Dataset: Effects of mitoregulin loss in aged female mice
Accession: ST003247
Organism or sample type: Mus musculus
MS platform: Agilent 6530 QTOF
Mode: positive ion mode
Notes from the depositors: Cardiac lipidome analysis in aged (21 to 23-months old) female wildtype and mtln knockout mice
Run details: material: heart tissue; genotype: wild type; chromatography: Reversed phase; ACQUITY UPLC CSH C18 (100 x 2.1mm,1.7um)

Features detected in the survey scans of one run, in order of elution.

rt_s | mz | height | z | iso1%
388 | 1638.119 | 3.1e3 | 1 | 81
388 | 1607.074 | 2.5e3 | 1 | 100
388 | 455.493 | 7.9e3 | 1 | 30
388 | 469.509 | 5.2e3 | 1 | 35
388 | 845.539 | 3.5e3 | - | -
388 | 734.574 | 2.1e3 | 1 | 55
388 | 1624.107 | 1.9e3 | 1 | 95
389 | 368.388 | 2.0e4 | 1 | 31
389 | 221.111 | 1.9e3 | - | -
390 | 854.567 | 2.1e4 | 1 | 49
390 | 870.537 | 3.1e3 | 1 | 59
390 | 391.285 | 3.1e3 | 1 | 30
390 | 824.579 | 2.7e3 | 1 | 54
390 | 866.587 | 2.1e3 | 1 | 51
391 | 840.555 | 1.5e4 | 1 | 59
391 | 747.517 | 9.2e3 | 1 | 53
391 | 813.559 | 3.1e3 | - | -
391 | 502.319 | 2.5e3 | 1 | 45
391 | 846.575 | 2.3e3 | 1 | 69
391 | 823.582 | 2.2e3 | - | -
391 | 575.504 | 6.3e3 | 1 | 45
391 | 681.365 | 4.1e3 | - | -
391 | 718.538 | 3.8e3 | - | -
391 | 540.392 | 2.0e3 | - | -
392 | 760.569 | 3.6e3 | - | -
393 | 754.456 | 2.7e3 | 1 | 53
393 | 836.555 | 1.1e4 | 1 | 52
393 | 750.509 | 6.5e3 | 1 | 47
394 | 895.660 | 1.5e4 | 1 | 59
394 | 448.336 | 8.7e3 | 2 | 45
394 | 850.594 | 4.9e3 | 1 | 58
394 | 786.574 | 4.8e3 | - | -
394 | 805.054 | 4.6e3 | 1 | 35
394 | 889.529 | 4.4e3 | 1 | 59
394 | 1564.124 | 4.3e3 | 1 | 85
395 | 872.543 | 6.5e3 | 1 | 56
395 | 821.546 | 6.4e3 | - | -
395 | 751.608 | 2.1e3 | - | -
396 | 862.515 | 2.2e3 | 1 | 62
396 | 1463.030 | 5.2e3 | 1 | 98
396 | 954.447 | 4.0e3 | 1 | 49
396 | 714.515 | 2.5e3 | 1 | 54
396 | 703.458 | 2.4e3 | - | -
397 | 754.561 | 1.2e4 | 1 | 56
397 | 726.533 | 6.6e3 | 1 | 46
397 | 681.480 | 5.5e3 | - | -
398 | 186.058 | 6.9e3 | 1 | 18
398 | 746.518 | 5.7e3 | - | -
398 | 682.475 | 2.7e3 | - | -
398 | 762.537 | 2.6e3 | - | -
398 | 982.660 | 2.2e3 | 1 | 72
398 | 765.534 | 1.8e4 | - | -
398 | 740.559 | 1.3e4 | - | -
399 | 787.067 | 1.1e4 | 2 | 107
399 | 838.568 | 6.2e3 | - | -
399 | 738.509 | 6.0e3 | - | -
399 | 636.497 | 3.7e3 | 1 | 32
399 | 904.581 | 3.2e3 | 1 | 65
400 | 525.048 | 1.0e4 | 3 | 100
400 | 526.370 | 2.1e3 | - | -
400 | 494.566 | 2.0e3 | 1 | 32
401 | 882.601 | 2.6e4 | 1 | 59
401 | 1034.799 | 2.0e4 | 1 | 68
401 | 766.561 | 1.3e4 | - | -
401 | 345.606 | 3.3e3 | 3 | 79
401 | 709.583 | 3.2e3 | - | -
401 | 822.601 | 2.7e4 | 1 | 53
401 | 858.600 | 1.5e4 | 1 | 52
401 | 896.541 | 3.7e3 | 1 | 63
401 | 747.525 | 2.7e3 | - | -
401 | 752.551 | 2.2e3 | - | -
402 | 851.636 | 2.8e4 | 1 | 56
402 | 742.560 | 1.1e4 | 1 | 41
402 | 426.323 | 8.8e3 | 2 | 66
402 | 570.548 | 8.5e3 | 1 | 38
402 | 1588.128 | 8.0e3 | 1 | 96
402 | 746.536 | 5.9e3 | - | -
402 | 1582.098 | 4.7e3 | 1 | 132
402 | 1620.108 | 4.4e3 | - | -
402 | 1563.118 | 4.2e3 | - | -
402 | 1570.092 | 4.1e3 | 1 | 108
402 | 1594.088 | 2.6e3 | - | -
402 | 716.558 | 2.3e3 | - | -
403 | 1634.115 | 1.5e4 | 1 | 116
403 | 1548.122 | 7.8e3 | 1 | 93
403 | 818.065 | 7.2e3 | - | -
403 | 1597.114 | 6.6e3 | 1 | 58
403 | 1623.127 | 6.2e3 | - | -
403 | 926.574 | 4.8e3 | - | -
403 | 907.689 | 4.5e3 | 1 | 64
403 | 1220.342 | 4.2e3 | 2 | 159
403 | 1624.130 | 1.1e4 | 1 | 48
406 | 127.514 | 1.2e4 | - | -
406 | 127.620 | 1.2e4 | - | -
406 | 127.407 | 9.7e3 | - | -
406 | 127.726 | 9.5e3 | - | -
406 | 127.832 | 6.3e3 | - | -
406 | 127.300 | 5.1e3 | - | -
406 | 223.840 | 5.0e3 | - | -
406 | 127.940 | 3.9e3 | - | -
406 | 810.032 | 1.8e4 | - | -
406 | 813.834 | 3.9e3 | - | -
407 | 928.591 | 1.2e4 | 1 | 53
408 | 1547.098 | 3.0e3 | - | -
408 | 740.525 | 1.5e4 | 1 | 46
408 | 1512.107 | 1.4e4 | 1 | 82
409 | 1623.628 | 9.7e3 | 1 | 82
409 | 802.568 | 4.9e3 | 1 | 66
409 | 1221.845 | 2.9e3 | - | -
410 | 1544.206 | 8.3e3 | 1 | 98
410 | 1212.837 | 4.1e3 | - | -
410 | 952.591 | 3.1e3 | - | -
410 | 1626.130 | 2.7e3 | 1 | 104
410 | 908.686 | 2.6e3 | - | -
410 | 582.473 | 1.7e4 | 1 | 36
410 | 778.572 | 1.5e4 | 1 | 48
410 | 1636.123 | 1.2e4 | 1 | 88
410 | 1210.813 | 7.4e3 | 1 | 78
410 | 1636.631 | 7.0e3 | 2 | 150
410 | 1634.616 | 4.3e3 | 1 | 79
410 | 1619.130 | 2.4e3 | - | -
410 | 1577.124 | 2.1e3 | - | -
410 | 1585.136 | 2.1e3 | - | -
410 | 893.670 | 1.9e3 | - | -
411 | 936.620 | 6.5e3 | 1 | 70
411 | 1604.107 | 5.3e3 | 1 | 99
411 | 1231.336 | 4.9e3 | 2 | 130
411 | 823.594 | 2.4e3 | - | -
411 | 1223.347 | 1.9e3 | 2 | 136
411 | 1621.110 | 1.9e3 | - | -
412 | 1660.126 | 8.0e3 | 1 | 137
412 | 1244.342 | 5.5e3 | 2 | 179
412 | 1535.149 | 4.5e3 | 1 | 91
412 | 1660.627 | 3.3e3 | 1 | 87
412 | 1225.356 | 1.9e3 | 2 | 102
413 | 844.529 | 1.4e4 | 1 | 51
413 | 746.514 | 8.0e3 | 1 | 53
413 | 737.641 | 7.2e3 | - | -
413 | 812.578 | 7.2e3 | 1 | 49
413 | 1257.849 | 5.5e3 | 2 | 97
413 | 760.623 | 3.8e3 | 1 | 51
413 | 831.071 | 3.8e3 | - | -
413 | 741.654 | 3.3e3 | - | -
413 | 1645.127 | 3.2e3 | 1 | 64
413 | 1236.350 | 3.0e3 | 2 | 138
413 | 843.580 | 2.5e3 | - | -
413 | 1686.130 | 2.5e3 | 1 | 114
413 | 1673.625 | 2.5e3 | 1 | 58
413 | 1602.123 | 2.1e3 | 1 | 84
413 | 1249.352 | 1.8e3 | 2 | 141
413 | 770.569 | 2.5e4 | 1 | 46
413 | 695.486 | 8.4e3 | 2 | 80
413 | 870.542 | 8.2e3 | 1 | 54
413 | 1669.125 | 7.2e3 | - | -
413 | 841.560 | 6.7e3 | 2 | 66
413 | 288.290 | 4.2e3 | - | -
413 | 151.097 | 2.4e3 | - | -
413 | 725.556 | 2.3e3 | 1 | 51
413 | 186.058 | 2.3e3 | - | -
413 | 896.542 | 2.2e3 | - | -
413 | 847.558 | 2.2e3 | - | -
413 | 743.575 | 2.2e3 | - | -
413 | 728.523 | 2.0e3 | - | -
413 | 1562.146 | 2.0e3 | 1 | 65
413 | 256.176 | 1.8e3 | - | -
414 | 751.583 | 2.6e4 | 1 | 61
414 | 130.158 | 2.1e4 | 1 | 10
414 | 1538.116 | 1.7e4 | 1 | 99
414 | 698.391 | 9.8e3 | 1 | 49
414 | 195.123 | 7.2e3 | - | -
414 | 300.203 | 3.1e3 | - | -
414 | 1672.097 | 2.9e3 | 1 | 111
414 | 194.118 | 2.4e3 | - | -
414 | 823.087 | 1.9e3 | - | -
415 | 794.571 | 1.7e4 | 1 | 43
415 | 754.544 | 1.2e4 | 1 | 38
415 | 787.067 | 9.8e3 | 1 | 56
415 | 118.085 | 8.6e3 | - | -
415 | 609.328 | 7.5e3 | 1 | 58
415 | 818.592 | 7.5e3 | 1 | 47
415 | 239.149 | 6.9e3 | - | -
415 | 376.297 | 5.7e3 | 2 | 43
415 | 525.048 | 5.7e3 | 3 | 109
415 | 224.127 | 5.0e3 | - | -
415 | 134.116 | 4.7e3 | - | -
415 | 947.687 | 2.7e3 | 1 | 67
415 | 283.175 | 2.7e3 | - | -
415 | 344.228 | 2.4e3 | - | -
415 | 1611.125 | 2.3e3 | - | -
415 | 222.111 | 2.2e3 | - | -
415 | 415.211 | 2.1e3 | - | -
415 | 735.544 | 1.5e4 | - | -
415 | 1619.110 | 5.6e3 | 1 | 63
415 | 884.619 | 4.7e3 | 1 | 74
415 | 1594.090 | 3.3e3 | 1 | 58
415 | 338.341 | 2.2e3 | - | -
415 | 391.284 | 2.1e3 | - | -
415 | 1693.126 | 1.8e3 | 1 | 86
416 | 1596.100 | 2.2e4 | 1 | 101
416 | 569.334 | 1.5e4 | 1 | 52
